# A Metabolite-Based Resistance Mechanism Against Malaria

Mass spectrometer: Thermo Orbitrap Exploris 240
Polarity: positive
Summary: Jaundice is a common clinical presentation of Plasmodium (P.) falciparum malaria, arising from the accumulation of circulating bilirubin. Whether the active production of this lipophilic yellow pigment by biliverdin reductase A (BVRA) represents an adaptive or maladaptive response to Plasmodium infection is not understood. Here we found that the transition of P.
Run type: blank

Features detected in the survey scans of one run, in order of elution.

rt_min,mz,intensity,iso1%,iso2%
1.49,143.0812,1.3e4,-,-
1.49,568.3858,1.1e4,-,-
1.49,341.3156,9.8e3,-,-
1.51,326.3775,3.9e4,-,-
1.51,96.0679,2.7e4,-,-
1.51,494.8108,2.4e4,-,-
1.51,86.0598,2.4e4,-,-
1.51,96.0554,2.0e4,-,-
1.51,320.2060,1.8e4,-,-
1.51,404.2634,1.8e4,-,-
1.51,368.2271,1.2e4,-,-
1.52,496.4198,5.9e4,-,-
1.52,188.9573,2.4e4,-,-
1.52,332.3426,1.7e4,-,-
1.52,137.0455,1.2e4,-,-
1.54,341.2427,1.0e5,22,-
1.54,94.0648,8.1e4,-,-
1.54,223.9880,6.9e4,-,-
1.54,404.3110,5.4e4,-,-
1.54,222.1484,4.0e4,-,-
1.54,453.3971,2.2e4,-,-
1.54,342.2115,1.9e4,-,-
1.54,255.2061,1.9e4,-,-
1.54,409.3709,1.7e4,-,-
1.55,227.2114,1.2e5,-,-
1.55,219.1739,9.6e4,-,-
1.55,316.2112,8.0e4,-,-
1.55,216.1954,4.8e4,-,-
1.55,153.1383,3.8e4,-,-
1.55,616.1753,3.4e4,41,-
1.55,172.1692,3.2e4,-,-
1.55,271.2739,3.0e4,-,-
1.55,111.0550,2.8e4,-,-
1.55,257.2218,2.4e4,-,-
1.55,201.1593,2.4e4,-,-
1.55,272.1851,2.3e4,-,-
1.55,344.2065,2.1e4,-,-
1.55,225.1957,1.9e4,-,-
1.55,332.2426,1.9e4,-,-
1.55,362.2531,1.7e4,-,-
1.55,448.2896,1.7e4,-,-
1.55,460.2919,1.6e4,-,-
1.55,490.2845,1.6e4,-,-
1.55,236.1640,1.6e4,-,-
1.55,174.1121,1.6e4,-,-
1.55,288.1800,1.6e4,-,-
1.55,102.0547,1.5e4,-,-
1.55,498.3990,1.2e4,-,-
1.57,125.1071,9.1e4,-,-
1.57,79.0210,8.1e4,-,-
1.57,136.1118,7.3e4,-,-
1.57,166.0859,6.8e4,-,-
1.57,144.1380,6.2e4,-,-
1.57,318.2268,5.2e4,-,-
1.57,528.3921,4.5e4,-,-
1.57,198.1485,4.5e4,-,-
1.57,97.0394,4.1e4,-,-
1.57,354.3109,4.1e4,-,-
1.57,231.0835,4.1e4,-,-
1.57,61.0413,4.0e4,-,-
1.57,180.1380,4.0e4,-,-
1.57,254.1594,3.6e4,-,-
1.57,89.0707,3.6e4,-,-
1.57,200.2005,3.5e4,-,-
1.57,229.1906,3.4e4,-,-
1.57,174.1485,3.4e4,-,-
1.57,298.2735,3.1e4,-,-
1.57,215.1749,2.9e4,-,-
1.57,142.1587,2.8e4,-,-
1.57,180.1016,2.8e4,-,-
1.57,304.2112,2.5e4,-,-
1.57,244.2266,2.3e4,-,-
1.57,277.2004,1.9e4,-,-
1.57,183.1488,1.8e4,-,-
1.57,214.1798,1.8e4,-,-
1.57,186.1485,1.6e4,-,-
1.57,213.1593,1.5e4,-,-
1.57,112.0178,1.5e4,-,-
1.57,192.1379,1.5e4,-,-
1.57,198.1848,1.3e4,-,-
1.57,290.1957,1.3e4,-,-
1.57,399.2497,1.0e4,-,-
1.59,128.1431,7.6e4,-,-
1.59,166.1223,1.8e4,-,-
1.60,184.1692,5.7e4,-,-
1.60,138.0911,3.0e4,-,-
1.60,280.2630,2.2e4,-,-
1.60,174.1849,1.8e4,-,-
1.62,81.0445,8.7e4,-,-
1.62,176.1278,4.8e4,-,-
1.62,227.0095,1.3e4,-,-
1.63,346.2218,3.7e4,-,-
1.63,215.9828,1.3e4,-,-
1.65,262.2008,7.5e4,-,-
1.65,124.0754,1.5e4,-,-
1.65,152.1067,1.0e4,-,-
1.66,121.0394,6.8e4,-,-
1.66,334.2218,4.0e4,-,-
1.66,126.0547,1.1e4,-,-
1.66,245.1136,1.1e4,-,-
1.68,557.4441,1.5e4,-,-
1.68,187.1073,1.1e4,-,-
1.69,188.1641,5.8e4,-,-
1.69,149.1184,3.3e4,-,-
1.69,446.2587,1.7e4,-,-
1.69,192.9758,1.1e4,-,-
1.69,402.2114,1.1e4,-,-
1.71,243.1824,1.9e4,-,-
1.71,393.2968,1.1e4,-,-
1.71,202.1074,1.0e4,-,-
1.71,234.2212,1.0e4,-,-
1.72,402.2325,2.4e4,-,-
1.74,259.1225,5.6e4,-,-
1.74,332.3192,1.9e4,-,-
1.74,250.1773,1.0e4,-,-
1.74,169.0968,9.4e3,-,-
1.75,81.0445,1.1e5,-,-
1.75,113.0707,9.2e4,-,-
1.75,126.1023,8.9e4,-,-
1.75,103.0863,7.4e4,-,-
1.75,153.1131,3.5e4,-,-
1.75,163.0975,3.2e4,-,-
1.75,119.0812,2.6e4,-,-
1.75,68.0493,2.4e4,-,-
1.75,96.0679,2.4e4,-,-
1.75,96.0553,1.4e4,-,-
1.75,117.0656,1.3e4,-,-
1.75,176.1052,1.3e4,-,-
1.77,256.2267,1.1e4,-,-
1.79,88.1118,5.0e4,-,-
1.79,210.1346,1.6e4,-,-
1.79,200.1640,1.4e4,-,-
1.79,394.3448,1.2e4,-,-
1.79,255.2062,1.2e4,-,-
1.79,103.1308,1.1e4,-,-
1.79,291.2524,1.0e4,-,-
1.79,109.1009,9.4e3,-,-
1.80,502.8485,1.0e4,-,-
1.82,287.1537,6.1e4,-,-
1.82,358.2064,4.2e4,-,-
1.82,111.0199,2.9e4,-,-
1.82,80.9476,1.7e4,-,-
1.82,228.0071,1.5e4,-,-
1.82,210.1112,1.4e4,-,-
1.82,425.2865,1.1e4,-,-
1.82,170.0874,1.1e4,-,-
1.83,131.0813,1.2e5,-,-
1.83,393.3382,7.4e4,-,-
1.83,452.3209,3.4e4,-,-
1.83,308.2789,1.3e4,-,-
1.83,416.3726,1.1e4,-,-
1.83,340.2322,1.1e4,-,-
1.83,342.3108,9.4e3,-,-
1.85,118.1224,7.5e4,-,-
1.85,146.1537,2.6e4,-,-
1.85,702.5345,1.1e4,-,-
1.85,426.2690,9.8e3,-,-
1.85,482.3678,9.7e3,-,-
1.86,208.1539,4.1e4,-,-
1.86,156.1380,1.6e4,-,-
1.86,183.0998,9.6e3,-,-
1.88,287.1459,1.4e4,-,-
1.88,168.0685,9.7e3,-,-
1.89,244.1902,3.8e4,-,-
1.89,438.3417,1.1e4,-,-
1.91,480.3340,1.7e4,-,-
1.91,166.1223,1.0e4,-,-
1.91,255.1950,9.8e3,-,-
1.92,190.1434,4.9e4,-,-
1.92,393.2967,1.2e4,-,-
1.92,201.1593,1.1e4,-,-
1.94,276.1953,2.2e4,-,-
1.94,119.0812,1.5e4,-,-
1.94,454.3729,1.2e4,-,-
1.94,327.0074,1.1e4,-,-
1.94,314.2683,9.9e3,-,-
1.94,296.2061,9.8e3,-,-
1.95,267.1715,2.4e4,-,-
1.95,232.1539,9.9e3,-,-
1.97,297.1538,2.5e4,-,-
1.97,342.2114,2.2e4,-,-
1.97,101.1070,1.8e4,-,-
1.97,332.3434,1.8e4,-,-
1.97,399.2496,9.4e3,-,-
1.99,319.1356,2.8e4,-,-
1.99,158.1172,1.5e4,-,-
1.99,109.1009,1.0e4,-,-
1.99,184.1804,1.0e4,-,-
2.00,314.1803,1.0e5,14,-
2.00,196.1328,1.4e4,-,-
2.00,199.1436,1.2e4,-,-
2.00,177.1132,1.0e4,-,-
2.00,230.2473,9.9e3,-,-
2.02,86.0791,1.1e5,-,-
2.02,81.0445,9.5e4,-,-
2.02,103.0863,9.2e4,-,-
2.02,113.0706,7.3e4,-,-
2.02,153.1131,6.8e4,-,-
2.02,112.0866,6.5e4,-,-
2.02,156.0764,5.1e4,-,-
2.02,87.0550,4.9e4,-,-
2.02,86.0836,2.9e4,-,-
2.02,102.0740,1.4e4,-,-
2.02,98.0791,1.4e4,-,-
2.02,167.0924,1.3e4,-,-
2.03,225.1956,9.7e3,-,-
2.03,77.0424,9.5e3,-,-
2.05,686.1992,1.1e4,-,-
2.05,127.0724,9.4e3,-,-
2.06,194.1283,1.6e4,-,-
2.06,90.9764,1.4e4,-,-
2.08,179.0924,4.5e4,-,-
2.08,173.1362,2.3e4,-,-
2.08,337.3135,1.4e4,-,-
2.08,292.2113,1.1e4,-,-
2.08,142.1224,1.0e4,-,-
2.09,146.0809,1.7e4,-,-
2.09,187.1073,1.1e4,-,-
2.09,265.1641,9.5e3,-,-
2.11,269.2107,1.0e4,-,-
2.12,192.1664,1.7e4,-,-
2.12,103.1308,9.9e3,-,-
2.14,135.1027,4.8e4,-,-
2.14,246.2059,3.8e4,-,-
2.14,145.1332,1.3e4,-,-
2.14,410.3467,1.1e4,-,-
2.14,688.5187,9.9e3,-,-
2.14,502.8486,9.8e3,-,-
2.15,226.1797,3.2e4,-,-
2.15,299.1821,1.3e4,-,-
2.15,183.1489,1.2e4,-,-
2.15,168.1015,1.2e4,-,-
2.15,152.1067,1.0e4,-,-
2.17,367.2682,1.7e4,-,-
2.17,304.1749,1.2e4,-,-
2.17,453.3242,9.8e3,-,-
2.17,195.1375,9.8e3,-,-
2.19,420.3312,3.5e4,-,-
2.19,681.4821,3.0e4,-,-
2.19,319.2837,2.6e4,-,-
2.19,126.0547,1.0e4,-,-
2.19,157.1696,9.9e3,-,-
2.20,332.3195,1.6e4,-,-
2.20,141.9933,1.2e4,-,-
2.20,179.0634,1.1e4,-,-
2.20,207.1587,1.0e4,-,-
2.23,129.0656,1.0e5,-,-
2.23,86.0791,9.9e4,-,-
2.23,113.0707,9.8e4,-,-
2.23,103.0863,9.6e4,-,-
2.23,99.0550,8.9e4,-,-
2.23,140.0816,8.8e4,-,-
2.23,253.1277,6.4e4,17,-
2.23,156.0764,5.4e4,-,-
2.23,84.0442,2.9e4,-,-
2.23,71.0602,2.1e4,-,-
2.23,128.0816,1.5e4,-,-
2.23,141.0656,1.3e4,-,-
2.25,275.1096,1.2e5,-,-
2.25,270.1543,7.1e4,10,-
2.25,298.1854,6.9e4,-,-
2.25,229.1987,2.4e4,-,-
2.25,426.3053,1.8e4,-,-
2.25,202.9731,1.1e4,-,-
2.26,86.0836,3.1e4,-,-
2.26,332.3174,2.3e4,-,-
2.26,615.4857,1.3e4,-,-
2.26,312.3255,1.2e4,-,-
2.26,281.1953,1.2e4,-,-
2.26,265.1641,1.1e4,-,-
2.26,96.9215,1.1e4,-,-
2.26,428.3207,9.5e3,-,-
2.28,126.1023,1.0e5,-,-
2.28,87.0550,5.1e4,-,-
2.28,112.0867,4.3e4,-,-
2.28,464.3572,2.3e4,-,-
2.28,193.1430,1.5e4,-,-
2.28,197.1028,1.2e4,-,-
2.29,88.0755,1.3e5,-,-
2.29,192.1528,8.9e4,-,-
2.29,377.2283,1.8e4,-,-
2.29,156.1128,1.8e4,-,-
2.29,144.1380,1.6e4,-,-
2.29,107.9665,1.5e4,-,-
2.29,284.9103,1.2e4,-,-
2.29,365.3447,1.2e4,-,-
2.29,568.3861,1.1e4,-,-
2.31,192.1502,6.7e4,-,-
2.31,291.0835,1.8e4,-,-
2.31,332.3431,1.8e4,-,-
2.31,686.1987,1.1e4,-,-
2.31,342.3106,1.1e4,-,-
2.31,229.2714,1.1e4,-,-
2.31,484.3832,1.1e4,-,-
2.32,256.2266,1.7e4,-,-
2.32,327.0073,1.3e4,-,-
2.32,356.2636,1.2e4,-,-
2.32,126.0547,1.2e4,-,-
2.32,192.0885,1.2e4,-,-
2.32,103.1308,1.1e4,-,-
2.32,249.2056,1.0e4,-,-
2.32,426.2690,9.8e3,-,-
2.34,273.1382,1.1e5,-,-
2.34,237.1693,3.8e4,-,-
2.34,644.4928,2.3e4,-,-
2.34,212.1641,2.1e4,-,-
2.34,192.1752,1.8e4,-,-
2.34,332.3183,1.8e4,-,-
2.34,352.3052,1.7e4,-,-
2.34,288.0836,1.6e4,-,-
2.34,408.3313,1.5e4,-,-
2.34,171.1206,1.4e4,-,-
2.34,398.2741,1.2e4,-,-
2.34,192.1319,1.2e4,-,-
2.34,192.1841,1.1e4,-,-
2.35,139.0499,1.1e5,-,-
2.35,663.4521,3.9e4,-,-
2.35,363.3097,1.9e4,-,-
2.35,192.1383,1.8e4,-,-
2.35,176.9517,1.4e4,-,-
2.35,233.0781,1.3e4,-,-
2.35,245.1135,1.2e4,-,-
2.37,253.1642,1.6e4,-,-
2.37,394.3450,1.5e4,-,-
2.37,206.1899,1.4e4,-,-
2.37,234.2211,1.3e4,-,-
2.37,102.0547,1.3e4,-,-
2.37,248.1428,1.2e4,-,-
2.37,832.2384,1.1e4,-,-
2.37,496.3833,1.0e4,-,-
2.37,338.2167,1.0e4,-,-
2.37,296.2062,9.5e3,-,-
2.39,192.1698,2.5e4,-,-
2.39,142.9909,1.8e4,-,-
2.39,98.0598,1.6e4,-,-
2.39,284.1700,1.5e4,-,-
2.39,140.9854,1.4e4,-,-
2.39,213.1594,1.2e4,-,-
2.39,280.1729,1.0e4,-,-
2.40,88.0755,1.2e5,-,-
2.40,274.1415,3.2e4,-,-
2.40,218.1554,2.8e4,-,-
2.40,153.0907,2.1e4,-,-
2.40,114.0547,1.8e4,-,-
2.40,628.4980,1.8e4,-,-
2.40,330.2633,1.6e4,-,-
2.40,252.1882,1.5e4,-,-
2.40,156.1380,1.4e4,-,-
2.40,211.1437,1.1e4,-,-
2.42,214.1408,4.3e4,-,-
2.42,206.0664,1.8e4,-,-
2.42,722.5074,1.6e4,-,-
2.42,351.3291,1.5e4,-,-
2.42,153.1383,1.2e4,-,-
2.42,314.2168,1.2e4,-,-
2.42,181.1695,1.1e4,-,-
2.42,268.1036,1.1e4,-,-
2.42,688.5192,1.1e4,-,-
2.42,702.5344,1.1e4,-,-
2.43,129.0656,8.4e4,-,-
2.43,87.0550,5.3e4,-,-
2.43,200.1449,3.9e4,-,-
2.43,91.0056,1.6e4,-,-
2.43,276.2083,1.5e4,-,-
2.43,546.3730,1.4e4,-,-
2.43,268.1749,1.3e4,-,-
2.43,141.0656,1.2e4,-,-
2.43,194.9745,1.2e4,-,-
2.43,260.1258,1.2e4,-,-
2.43,183.1002,9.7e3,-,-
2.45,81.0445,1.0e5,-,-
2.45,235.1695,8.8e4,10,-
2.45,113.0707,7.6e4,-,-
2.45,103.0863,7.4e4,-,-
2.45,140.0816,6.4e4,-,-
2.45,99.0550,6.0e4,-,-
2.45,156.0764,4.7e4,-,-
2.45,122.0710,4.1e4,-,-
2.45,338.3411,2.6e4,-,-
2.45,192.1461,2.5e4,-,-
2.45,192.1726,2.3e4,-,-
2.45,86.0836,2.3e4,-,-
2.45,71.0602,2.0e4,-,-
2.45,288.1570,1.7e4,-,-
2.45,284.2942,1.4e4,-,-
2.45,312.2375,1.3e4,-,-
2.45,199.1483,1.2e4,-,-
2.45,425.2866,1.2e4,-,-
2.45,102.0740,1.0e4,-,-
2.46,394.3414,2.0e4,-,-
2.46,223.1537,1.9e4,-,-
2.46,585.3734,1.8e4,-,-
2.46,163.1326,1.6e4,-,-
2.46,210.1116,1.6e4,-,-
2.46,200.1641,1.6e4,-,-
2.46,267.1797,1.5e4,-,-
2.46,367.2683,1.4e4,-,-
2.46,385.2983,1.4e4,-,-
2.46,329.0045,1.4e4,-,-
2.46,328.1959,1.1e4,-,-
